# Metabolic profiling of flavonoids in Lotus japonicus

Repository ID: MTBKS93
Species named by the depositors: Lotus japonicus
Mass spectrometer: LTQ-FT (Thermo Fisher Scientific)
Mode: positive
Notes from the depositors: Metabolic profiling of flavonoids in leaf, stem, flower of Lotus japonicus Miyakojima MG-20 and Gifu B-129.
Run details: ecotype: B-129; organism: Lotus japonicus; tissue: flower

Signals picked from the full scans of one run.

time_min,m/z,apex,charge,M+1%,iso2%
7.17,277.104,7.2e4,-,-,-
7.17,332.563,5.4e4,2,29,-
7.17,497.200,3.3e4,-,-,-
7.17,368.157,3.3e4,-,-,-
7.17,371.115,3.2e4,-,-,-
7.17,459.211,3.0e4,-,-,-
7.17,328.125,2.7e4,-,-,-
7.17,587.185,2.4e4,-,-,-
7.18,336.239,9.6e4,1,19,-
7.18,250.093,6.8e4,-,-,-
7.18,379.173,6.2e4,-,-,-
7.18,414.163,5.9e4,-,-,-
7.18,412.183,3.6e4,-,-,-
7.18,305.088,2.9e4,-,-,-
7.18,736.292,2.8e4,-,-,-
7.18,482.098,2.8e4,-,-,-
7.18,311.099,2.7e4,-,-,-
7.20,340.125,1.2e5,1,10,-
7.20,452.179,1.1e5,1,25,-
7.20,361.055,7.2e4,-,-,-
7.20,527.211,6.1e4,-,-,-
7.20,440.178,5.9e4,-,-,-
7.20,667.174,4.2e4,-,-,-
7.20,345.081,4.2e4,-,-,-
7.20,662.218,3.0e4,-,-,-
7.20,683.148,2.7e4,-,-,-
7.20,645.192,2.5e4,-,-,-
7.20,367.173,2.4e4,-,-,-
7.21,338.103,1.3e5,1,10,-
7.21,804.203,4.5e4,-,-,-
7.23,332.135,1.0e5,1,16,-
7.23,500.121,2.4e4,-,-,-
7.25,401.241,8.8e4,1,19,-
7.25,635.207,2.4e4,-,-,-
7.25,375.200,2.4e4,-,-,-
7.26,250.210,3.1e4,-,-,-
7.28,468.130,2.4e4,-,-,-
7.29,287.163,5.2e4,1,14,-
7.29,252.218,4.6e4,-,-,-
7.31,271.189,1.1e5,1,12,-
7.31,266.234,6.4e4,1,16,-
7.31,308.082,3.1e4,-,-,-
7.32,338.146,7.0e4,1,16,-
7.34,386.204,2.3e4,-,-,-
7.35,469.356,5.2e4,1,29,-
7.35,416.215,3.3e4,-,-,-
7.39,460.205,1.0e5,1,14,-
7.40,814.993,6.4e4,-,-,-
7.40,280.213,3.1e4,-,-,-
7.42,354.177,9.9e4,1,12,-
7.42,310.115,2.3e4,-,-,-
7.43,816.990,6.6e4,1,32,53
7.43,812.996,2.8e4,-,-,-
7.48,381.134,6.5e4,1,17,-
7.54,308.092,6.7e4,-,-,-
7.54,252.218,3.3e4,-,-,-
7.59,252.218,4.3e4,-,-,-
7.61,250.210,3.2e4,-,-,-
7.65,252.218,4.9e4,-,-,-
7.67,360.152,3.3e4,-,-,-
7.70,271.189,7.2e4,-,-,-
7.72,266.234,6.9e4,-,-,-
7.72,322.296,2.3e4,-,-,-
7.75,271.189,8.8e4,-,-,-
7.80,266.234,8.5e4,-,-,-
7.83,322.296,2.3e4,-,-,-
7.84,252.218,7.5e4,1,13,-
7.94,287.163,3.5e4,-,-,-
7.99,250.210,3.4e4,-,-,-
8.00,295.268,5.2e4,-,-,-
8.04,287.163,3.8e4,-,-,-
8.05,250.210,3.5e4,-,-,-
8.07,266.234,1.1e5,-,-,-
8.10,1123.685,4.5e4,-,-,-
8.15,287.163,4.2e4,-,-,-
8.26,271.189,1.2e5,-,-,-
8.26,1124.689,3.1e4,-,-,-
8.40,252.218,6.7e4,-,-,-
8.40,295.268,4.1e4,-,-,-
8.42,324.239,3.3e4,-,-,-
8.42,612.211,2.5e4,-,-,-
8.48,610.214,2.7e4,-,-,-
8.50,366.286,1.3e5,1,21,-
8.50,324.239,4.1e4,1,19,-
8.58,250.210,3.4e4,-,-,-
8.66,252.218,6.1e4,-,-,-
8.70,287.163,4.6e4,-,-,-
8.72,295.268,4.2e4,1,9,-
8.74,266.234,1.3e5,-,-,-
8.83,287.163,5.3e4,-,-,-
8.87,252.218,6.4e4,-,-,-
8.95,266.234,1.3e5,-,-,-
8.98,272.192,2.3e4,-,-,-
8.99,252.218,6.0e4,-,-,-
9.08,252.218,6.5e4,-,-,-
9.14,287.163,5.1e4,-,-,-
9.19,309.096,3.2e4,-,-,-
9.20,272.192,2.3e4,-,-,-
9.33,287.163,5.1e4,1,16,9
9.35,469.356,6.9e4,-,-,-
9.37,252.218,5.7e4,-,-,-
9.44,287.163,5.3e4,-,-,-
9.46,250.210,3.7e4,-,-,-
9.49,295.268,4.2e4,-,-,-
9.62,252.218,6.0e4,-,-,-
9.64,295.268,4.0e4,-,-,-
9.78,287.163,4.9e4,-,-,-
9.83,250.210,3.7e4,-,-,-
9.85,252.218,5.9e4,-,-,-
9.98,250.210,3.8e4,-,-,-
10.03,252.218,6.0e4,-,-,-
10.03,308.092,3.5e4,-,-,-
10.03,816.989,2.6e4,1,40,61
10.08,814.992,2.9e4,1,30,-
10.12,607.211,5.1e4,-,-,-
10.14,338.103,6.7e4,-,-,-
10.14,348.072,2.9e4,-,-,-
10.14,435.299,2.4e4,-,-,-
10.16,664.120,1.5e5,1,23,-
10.16,322.296,8.6e4,1,17,-
10.16,332.563,4.1e4,-,-,-
10.16,371.115,3.7e4,-,-,-
10.17,398.259,5.0e4,1,17,-
10.27,266.234,1.3e5,1,14,-
10.28,615.178,9.2e4,1,19,11
10.28,469.162,3.8e4,-,-,-
10.30,556.292,2.4e4,-,-,-
10.35,287.163,4.9e4,-,-,-
10.35,345.128,3.8e4,-,-,-
10.41,266.234,1.3e5,1,15,-
10.44,345.128,2.7e4,-,-,-
10.49,272.192,2.5e4,-,-,-
10.51,295.268,4.1e4,-,-,-
10.59,252.218,5.8e4,-,-,-
10.60,323.146,3.1e4,-,-,-
10.63,308.022,3.1e4,-,-,-
10.67,323.146,2.8e4,1,15,-
10.68,250.210,3.8e4,-,-,-
10.71,807.067,5.1e4,-,-,-
10.75,448.974,4.6e4,-,-,-
10.75,408.048,4.6e4,-,-,-
10.76,423.019,6.8e4,-,-,-
10.76,409.021,5.6e4,-,-,-
10.76,450.973,3.2e4,1,15,-
10.80,692.079,3.1e4,2,42,-
10.81,404.037,1.2e5,-,-,-
10.81,446.977,8.8e4,1,12,-
10.81,438.982,6.7e4,-,-,-
10.81,631.011,5.4e4,1,16,-
10.81,265.093,2.7e4,-,-,-
10.83,596.065,1.0e5,2,48,-
10.83,402.090,7.1e4,1,12,-
10.83,385.063,5.3e4,-,-,-
10.83,621.056,4.8e4,1,21,-
10.83,641.002,3.5e4,-,-,-
10.84,639.005,5.8e4,-,-,-
10.84,437.975,5.6e4,-,-,-
10.86,308.023,5.0e4,2,21,-
10.86,250.210,4.0e4,-,-,-
10.86,404.538,3.2e4,2,24,-
10.89,265.093,2.8e4,1,11,-
10.91,261.095,3.0e4,-,-,-
10.92,523.090,3.2e4,2,36,-
10.94,252.218,5.0e4,-,-,-
10.95,453.124,3.3e4,1,19,-
10.95,261.095,2.8e4,-,-,-
10.98,256.140,2.6e4,-,-,-
11.02,615.039,6.2e4,1,20,6
11.02,584.080,3.0e4,1,18,-
11.03,376.087,4.1e4,1,13,-
11.03,324.150,2.8e4,-,-,-
11.06,266.234,1.0e5,-,-,-
11.18,287.163,3.0e4,-,-,-
11.24,252.218,5.5e4,-,-,-
11.24,261.095,3.0e4,-,-,-
11.24,287.163,3.0e4,-,-,-
11.27,266.234,1.3e5,-,-,-
11.27,256.140,3.3e4,-,-,-
11.35,261.096,6.0e4,1,8,-
11.35,256.140,4.0e4,-,-,-
11.35,250.210,3.9e4,-,-,-
11.35,814.993,2.8e4,-,-,-
11.35,816.990,2.6e4,1,36,-
11.37,453.124,3.7e4,1,16,-
11.40,308.023,4.3e4,-,-,-
11.45,250.210,4.0e4,-,-,-
11.45,429.028,2.3e4,-,-,-
11.48,437.975,3.8e4,-,-,-
11.50,621.056,3.7e4,-,-,-
11.50,1102.707,3.3e4,-,-,-
11.51,596.065,5.5e4,2,42,-
11.51,308.023,5.0e4,-,-,-
11.51,615.039,4.9e4,1,23,-
11.51,448.974,4.8e4,1,8,-
11.51,631.011,4.3e4,-,-,-
11.53,500.051,1.3e5,2,33,-
11.53,404.037,1.0e5,2,26,-
11.53,446.977,8.6e4,-,-,-
11.53,409.021,5.4e4,1,15,-
11.53,807.067,4.8e4,1,29,8
